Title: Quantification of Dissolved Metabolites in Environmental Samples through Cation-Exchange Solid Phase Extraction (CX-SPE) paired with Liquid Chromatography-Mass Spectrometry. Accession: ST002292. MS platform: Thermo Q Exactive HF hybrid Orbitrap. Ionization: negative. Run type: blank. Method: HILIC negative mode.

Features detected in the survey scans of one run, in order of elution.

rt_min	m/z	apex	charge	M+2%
12.11	114.935	1.3e5	-	-
12.11	191.057	8.8e4	-	-
12.11	112.039	7.0e4	-	-
12.11	329.125	5.5e4	-	-
12.11	226.073	5.1e4	-	-
12.13	96.984	2.3e5	-	-
12.13	61.027	6.2e4	-	-
12.13	256.915	6.1e4	-	-
12.13	245.013	4.2e4	-	-
12.14	227.578	4.2e4	-	-
12.14	108.995	4.1e4	-	-
12.16	234.922	8.1e4	-	-
12.16	207.992	4.5e4	-	-
12.19	120.994	4.2e4	-	-
12.23	114.935	9.7e4	-	-
12.23	145.983	5.3e4	-	-
12.24	119.061	1.0e5	-	-
12.24	190.672	9.1e4	-	-
12.24	123.067	4.4e4	-	-
12.26	199.018	3.1e5	-	-
12.26	155.946	2.2e5	1	-
12.26	194.940	2.0e5	-	-
12.26	61.002	1.7e5	-	-
12.28	194.906	2.3e5	-	-
12.28	216.922	5.9e4	-	-
12.29	132.029	2.0e5	-	-
12.29	119.946	7.1e4	-	-
12.32	135.030	6.4e4	-	-
12.34	76.003	7.1e4	-	-
12.36	78.958	5.6e4	-	-
12.37	300.905	7.5e4	-	-
12.37	137.002	4.4e4	-	-
12.39	193.073	7.0e4	-	-
12.39	114.506	4.5e4	-	-
12.39	207.051	4.4e4	-	-
12.39	93.045	4.3e4	-	-
12.39	147.056	4.1e4	-	-
12.41	184.020	1.3e5	-	-
12.41	203.999	7.7e4	-	-
12.42	159.029	1.9e5	-	-
12.42	94.963	4.7e4	-	-
12.46	193.014	1.7e5	-	-
12.46	114.935	9.8e4	-	-
12.49	80.974	4.5e4	-	-
12.50	145.967	1.1e5	-	-
12.50	115.039	9.9e4	-	-
12.50	149.024	7.0e4	-	-
12.50	196.331	5.3e4	-	-
12.52	181.014	2.8e5	1	-
12.55	114.935	9.2e4	-	-
12.55	61.010	4.7e4	-	-
12.55	76.003	4.4e4	-	-
12.57	166.014	6.1e4	-	-
12.62	214.012	7.8e4	-	-
12.62	113.023	5.6e4	-	-
12.64	125.899	8.1e4	-	-
12.64	587.061	5.6e4	-	-
12.65	397.114	8.8e4	-	-
12.65	388.123	5.1e4	-	-
12.65	503.078	5.0e4	-	-
12.65	94.997	4.3e4	-	-
12.67	481.097	1.2e5	-	-
12.67	114.935	9.8e4	-	-
12.67	339.201	4.7e4	-	-
12.69	375.132	3.2e5	-	-
12.69	416.146	3.2e5	-	-
12.69	391.124	1.2e5	-	-
12.69	399.156	7.1e4	-	-
12.69	180.030	5.9e4	-	-
12.69	374.129	4.8e4	-	-
12.69	381.204	4.3e4	-	-
12.70	112.998	4.5e4	-	-
12.72	61.002	1.9e5	-	-
12.72	227.002	8.5e4	-	-
12.72	61.027	4.7e4	-	-
12.73	177.040	1.2e5	-	-
12.75	120.994	8.0e4	-	-
12.77	242.997	1.6e5	1	-
12.77	114.935	8.9e4	-	-
12.77	129.018	7.1e4	-	-
12.77	242.105	5.1e4	-	-
12.77	108.045	4.9e4	-	-
12.77	121.059	4.7e4	-	-
12.80	116.959	6.3e4	-	-
12.80	61.027	5.0e4	-	-
12.85	184.991	4.1e4	-	-
12.87	61.027	4.4e4	-	-
12.88	102.027	1.6e5	-	-
12.88	120.037	1.4e5	-	-
12.88	114.935	9.8e4	-	-
12.90	122.035	3.0e5	-	-
12.90	143.026	6.6e4	-	-
12.91	232.991	6.7e4	-	-
12.91	173.011	4.9e4	-	-
12.91	61.010	4.6e4	-	-
12.91	298.963	4.4e4	-	-
12.93	170.009	6.1e4	-	-
12.95	202.018	1.9e5	-	-
12.95	175.024	1.4e5	-	-
12.95	192.998	1.0e5	-	-
12.95	198.004	5.6e4	-	-
12.95	124.001	4.8e4	-	-
13.00	80.011	2.5e5	-	-
13.00	227.578	4.3e4	-	-
13.01	90.009	3.2e5	-	-
13.01	98.024	2.5e5	-	-
13.01	229.085	7.0e4	-	-
13.01	237.090	6.9e4	-	-
13.01	257.116	4.7e4	-	-
13.01	149.054	4.4e4	-	-
13.03	145.014	1.4e5	-	-
13.03	114.935	1.0e5	-	-
13.05	101.023	1.2e5	-	-
13.05	174.067	8.5e4	-	-
13.05	115.029	6.1e4	-	-
13.05	172.051	5.4e4	-	-
13.05	228.981	5.2e4	-	-
13.05	223.074	4.4e4	-	-
13.06	135.067	9.6e4	-	-
13.06	196.063	5.6e4	-	-
13.06	115.014	5.5e4	-	-
13.06	76.987	5.1e4	-	-
13.06	155.036	4.9e4	-	-
13.06	164.065	4.6e4	-	-
13.06	97.003	4.4e4	-	-
13.06	126.030	4.4e4	-	-
13.06	168.077	4.2e4	-	-
13.08	166.014	7.3e4	-	-
13.08	122.024	5.3e4	-	-
13.08	169.052	5.2e4	-	-
13.08	185.009	4.6e4	-	-
13.15	416.843	6.5e4	-	-
13.16	334.897	2.1e5	-	-
13.16	204.913	1.2e5	-	-
13.16	310.879	9.7e4	-	-
13.16	440.862	6.4e4	-	-
13.16	417.977	5.9e4	-	-
13.18	212.020	6.8e4	-	-
13.18	246.898	4.7e4	-	-
13.19	61.017	1.3e5	-	-
13.19	377.984	7.1e4	-	-
13.21	400.869	1.6e5	-	-
13.21	244.906	1.1e5	-	-
13.21	191.020	8.0e4	-	-
13.21	61.036	5.5e4	-	-
13.26	61.001	2.6e5	-	-
13.26	182.009	5.8e4	-	-
13.28	61.996	2.6e5	-	-
13.28	167.002	4.9e4	-	-
13.29	78.918	6.5e4	-	-
13.29	61.027	6.2e4	-	-
13.33	114.935	8.3e4	-	-
13.33	176.083	6.6e4	-	-
13.33	255.101	5.9e4	-	-
13.33	92.033	5.5e4	-	-
13.33	172.071	5.0e4	-	-
13.33	162.030	4.7e4	-	-
13.33	251.106	4.2e4	-	-
13.34	138.941	4.6e4	-	-
13.41	286.891	4.5e4	-	-
13.43	115.003	2.4e5	-	-
13.45	294.904	3.0e5	-	-
13.45	163.024	1.9e5	-	-
13.45	350.871	6.8e4	-	-
13.46	61.003	7.9e4	-	-
13.48	89.023	7.2e4	-	-
13.48	193.003	4.8e4	-	-
13.48	101.980	4.8e4	-	-
13.51	224.916	4.7e4	-	-
13.51	74.961	4.5e4	-	-
13.53	137.940	2.2e5	-	-
13.53	135.030	6.5e4	-	-
13.53	148.062	5.2e4	-	-
13.53	96.987	4.2e4	-	-
13.55	96.969	2.5e5	-	-
13.58	61.027	4.9e4	-	-
13.60	114.935	8.9e4	-	-
13.60	204.089	7.0e4	-	-
13.63	137.024	4.2e4	-	-
13.65	78.958	1.1e5	-	-
13.65	245.013	8.4e4	-	-
13.65	122.002	4.7e4	-	-
13.66	352.863	4.2e4	-	-
13.68	107.024	2.7e5	-	-
13.68	181.014	2.6e5	1	-
13.68	66.009	2.2e5	-	-
13.68	108.019	2.1e5	-	-
13.68	61.002	1.9e5	-	-
13.68	125.035	1.7e5	-	-
13.68	89.014	1.4e5	-	-
13.68	111.019	1.3e5	-	-
13.68	100.039	1.3e5	-	-
13.68	135.056	1.2e5	-	-
13.68	228.982	1.2e5	-	-
13.68	158.047	1.0e5	-	-
13.68	108.039	9.8e4	-	-
13.68	138.030	8.2e4	-	-
13.68	174.078	8.0e4	-	-
13.68	160.062	7.8e4	-	-
13.68	243.100	7.7e4	-	-
